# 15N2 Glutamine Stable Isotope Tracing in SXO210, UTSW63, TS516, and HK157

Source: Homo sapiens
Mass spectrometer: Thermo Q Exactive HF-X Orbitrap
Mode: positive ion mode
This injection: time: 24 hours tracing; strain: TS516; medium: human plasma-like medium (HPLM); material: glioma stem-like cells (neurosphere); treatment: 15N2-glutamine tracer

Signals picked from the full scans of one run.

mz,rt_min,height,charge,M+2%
88.021,6.85,4.0e4,-,-
216.867,6.85,3.4e4,-,-
249.000,6.85,3.2e4,-,-
94.065,6.85,2.9e4,-,-
340.880,6.85,2.8e4,-,-
264.000,6.87,1.3e5,-,-
248.026,6.87,8.9e4,-,-
118.064,6.87,6.1e4,-,-
96.927,6.87,4.6e4,-,-
286.052,6.87,3.5e4,-,-
139.050,6.89,2.7e5,-,-
147.043,6.89,1.3e5,-,-
279.973,6.89,6.1e4,-,-
324.020,6.89,4.9e4,-,-
89.107,6.89,4.0e4,-,-
222.083,6.89,4.0e4,-,-
144.101,6.89,3.4e4,-,-
109.101,6.89,3.2e4,-,-
280.048,6.89,2.9e4,-,-
369.964,6.89,2.8e4,-,-
226.044,6.91,3.8e5,1,-
91.054,6.91,3.5e5,1,-
242.018,6.91,2.2e5,-,-
119.049,6.91,1.5e5,-,-
303.992,6.91,3.7e4,-,-
95.049,6.93,8.9e4,-,-
257.992,6.93,3.9e4,-,-
189.969,6.93,2.3e4,-,-
183.078,6.93,2.2e4,-,-
115.094,6.95,2.6e4,-,-
166.107,6.97,2.6e5,-,-
173.091,6.97,3.5e4,-,-
194.047,7.01,2.1e4,-,-
126.055,7.03,2.5e4,-,-
304.898,7.05,6.6e4,-,-
174.032,7.07,1.7e5,-,-
123.940,7.07,7.4e4,-,-
147.076,7.07,4.5e4,-,-
148.034,7.07,3.8e4,-,-
127.050,7.07,3.3e4,-,-
